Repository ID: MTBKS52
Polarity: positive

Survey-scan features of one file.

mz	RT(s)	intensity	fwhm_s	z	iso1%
147.114	455	1.6e1	3	-	-
141.959	457	3.6e1	8	-	-
177.119	457	2.0e1	4	-	-
128.950	457	6.2e1	6	-	-
114.966	457	1.3e1	6	-	-
145.924	458	1.8e1	6	-	-
179.139	460	6.2e1	4	-	-
598.292	460	1.9e1	5	-	-
143.956	460	1.8e1	3	-	-
241.885	460	1.8e1	3	-	-
197.149	462	1.8e1	3	-	-
139.985	463	2.0e1	7	-	-
141.957	464	3.9e1	5	-	-
111.982	465	3.2e1	7	-	-
115.966	465	1.4e1	6	-	-
169.975	466	2.1e1	5	-	-
114.969	466	1.3e1	4	-	-
128.948	467	6.5e1	34	-	-
158.001	467	1.7e1	9	-	-
159.957	469	1.5e1	4	-	-
143.957	469	1.3e1	2	-	-
159.962	470	1.6e1	10	-	-
679.249	473	1.2e1	3	-	-
567.300	474	2.6e1	8	-	-
607.301	474	2.5e1	4	-	-
607.288	475	3.1e1	6	-	-
639.225	475	2.2e1	4	-	-
154.981	475	1.7e1	4	-	-
186.953	476	5.7e1	26	-	-
531.285	476	1.3e1	9	1	46
111.512	476	1.4e1	5	-	-
115.961	477	2.4e1	24	-	-
112.957	478	1.7e1	3	-	-
156.959	478	1.5e1	3	-	-
171.991	479	1.7e1	4	-	-
602.330	479	1.4e1	4	-	-
114.969	480	1.5e1	4	-	-
540.241	482	1.5e1	4	-	-
186.954	483	5.6e1	6	1	13
393.093	483	4.4e1	6	-	-
557.154	483	1.8e1	4	-	-
169.973	483	1.6e1	8	-	-
576.130	483	4.8e1	3	-	-
157.078	484	1.4e1	3	-	-
154.982	488	1.8e1	4	-	-
143.955	489	1.4e1	6	-	-
141.959	491	4.4e1	2	-	-
115.960	492	2.1e1	8	-	-
186.952	492	4.9e1	5	-	-
154.987	494	1.3e1	3	-	-
184.982	495	1.4e1	5	-	-
112.014	495	4.1e1	12	-	-
111.982	495	2.7e1	17	-	-
128.946	496	5.5e1	6	-	-
130.962	497	6.5e1	9	-	-
169.972	497	1.5e1	9	-	-
143.953	498	1.5e1	4	-	-
182.968	498	1.3e1	5	-	-
111.515	499	1.5e1	8	-	-
228.186	500	2.2e1	6	-	-
111.978	500	2.7e1	5	-	-
186.954	502	6.2e1	30	-	-
100.507	502	2.3e1	22	-	-
114.970	503	1.7e1	4	-	-
115.965	503	1.7e1	6	-	-
154.990	504	1.5e1	5	-	-
139.987	505	1.6e1	6	-	-
141.957	506	5.0e1	24	-	-
111.978	506	2.1e1	6	-	-
128.949	507	7.3e1	61	-	-
145.935	507	1.6e1	5	-	-
159.957	508	1.3e1	7	-	-
184.980	509	1.3e1	4	-	-
265.098	509	4.1e1	3	-	-
265.103	510	4.2e1	6	-	-
154.984	512	2.4e1	4	-	-
111.981	512	3.0e1	11	-	-
139.984	513	2.0e1	7	-	-
143.954	514	1.4e1	5	-	-
113.058	517	1.2e1	5	-	-
139.992	517	1.9e1	7	-	-
265.099	518	4.9e1	4	-	-
169.972	523	1.8e1	11	-	-
111.978	524	2.4e1	11	-	-
184.981	524	1.4e1	3	-	-
112.013	526	4.8e1	29	-	-
115.962	526	2.1e1	22	-	-
171.989	526	1.3e1	5	-	-
186.952	527	5.1e1	10	-	-
145.926	528	1.8e1	7	-	-
111.519	528	1.4e1	6	-	-
154.989	530	1.4e1	2	-	-
184.977	530	2.3e1	6	-	-
157.999	530	1.9e1	3	-	-
169.976	530	1.5e1	7	-	-
111.514	530	1.4e1	10	-	-
110.015	531	3.1e1	20	-	-
100.506	532	2.5e1	37	-	-
157.995	533	1.8e1	4	-	-
130.964	534	6.7e1	65	-	-
